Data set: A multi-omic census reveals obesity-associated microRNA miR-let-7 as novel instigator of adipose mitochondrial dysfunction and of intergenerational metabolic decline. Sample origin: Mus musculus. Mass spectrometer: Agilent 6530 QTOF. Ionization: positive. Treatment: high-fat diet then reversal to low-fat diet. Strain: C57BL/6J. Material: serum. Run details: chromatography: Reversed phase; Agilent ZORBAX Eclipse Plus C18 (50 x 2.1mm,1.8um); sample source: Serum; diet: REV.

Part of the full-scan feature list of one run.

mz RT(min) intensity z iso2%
90.055 1.88 2.2e3 - -
130.008 1.88 1.5e3 - -
943.989 1.88 9.9e2 - -
129.067 1.88 8.3e2 - -
304.105 1.88 7.9e2 - -
116.976 1.88 7.1e2 - -
276.145 1.88 3.7e3 - -
361.138 1.88 3.1e3 1 -
154.049 1.88 3.1e3 - -
262.034 1.88 1.2e3 - -
194.118 1.88 9.5e2 - -
210.111 1.88 9.3e2 - -
195.994 1.88 8.9e2 - -
377.112 1.88 6.8e2 - -
365.073 1.89 1.1e3 - -
440.050 1.89 6.6e2 - -
43.018 1.90 1.6e3 - -
224.129 1.90 1.1e3 - -
69.034 1.90 1.0e3 - -
262.018 1.91 2.0e3 - -
293.051 1.91 1.2e3 - -
293.131 1.91 6.6e2 - -
366.062 1.91 6.6e2 - -
241.026 1.91 3.5e3 - -
351.091 1.91 2.8e3 - -
105.054 1.91 2.6e3 - -
204.979 1.91 1.6e3 - -
184.028 1.91 1.2e3 - -
285.003 1.91 1.0e3 - -
164.992 1.91 8.8e2 - -
72.937 1.91 8.1e2 - -
335.119 1.91 6.8e2 - -
275.046 1.92 1.9e3 - -
223.988 1.92 8.1e2 - -
145.049 1.93 2.6e3 - -
185.042 1.93 1.2e3 - -
178.121 1.93 1.1e3 - -
147.109 1.93 1.0e3 - -
237.085 1.93 8.4e2 - -
147.025 1.93 7.6e2 - -
359.091 1.93 7.5e2 - -
175.018 1.93 2.8e3 - -
61.008 1.93 2.5e3 - -
221.025 1.93 8.3e2 - -
455.088 1.93 7.1e2 - -
130.047 1.94 1.2e3 - -
174.955 1.94 1.0e3 - -
188.052 1.94 9.0e2 - -
122.965 1.94 7.9e2 - -
448.122 1.94 6.7e2 - -
198.076 1.94 2.7e3 - -
203.048 1.94 2.6e3 - -
200.090 1.94 1.7e3 - -
61.038 1.94 1.1e3 - -
139.965 1.94 7.9e2 - -
150.056 1.94 7.1e2 - -
158.080 1.95 1.6e3 - -
224.998 1.95 9.7e2 - -
230.027 1.95 7.6e2 - -
130.086 1.95 7.3e2 - -
167.014 1.95 7.2e2 - -
184.986 1.95 7.1e2 - -
174.029 1.95 6.7e2 - -
203.053 1.96 2.6e3 - -
194.115 1.96 7.4e2 - -
176.067 1.97 3.6e3 - -
448.211 1.97 1.7e3 - -
418.249 1.97 1.6e3 - -
216.054 1.97 1.5e3 - -
353.092 1.97 1.4e3 - -
363.122 1.97 1.3e3 - -
440.230 1.97 8.5e2 - -
175.121 1.97 8.4e2 - -
220.075 1.97 8.0e2 - -
329.142 1.97 7.3e2 - -
231.169 1.97 6.7e2 - -
232.027 1.97 2.2e3 - -
432.237 1.97 1.1e3 - -
317.121 1.97 1.0e3 - -
301.142 1.97 1.0e3 - -
549.343 1.97 9.1e2 - -
221.997 1.98 8.7e2 - -
288.076 1.98 7.5e2 - -
154.083 1.99 3.6e3 - -
504.260 1.99 1.9e3 - -
333.165 1.99 1.0e3 - -
133.931 1.99 7.4e2 - -
419.316 2.00 8.6e2 - -
223.992 2.00 7.4e2 - -
349.106 2.00 7.3e2 - -
252.636 2.00 1.2e3 - -
122.962 2.01 8.6e2 - -
364.126 2.01 7.4e2 - -
113.036 2.01 2.3e3 - -
130.042 2.01 9.7e2 - -
117.055 2.02 1.2e3 - -
99.045 2.02 1.1e3 - -
428.080 2.02 2.8e3 1 -
195.995 2.02 9.5e2 - -
223.987 2.02 8.2e2 - -
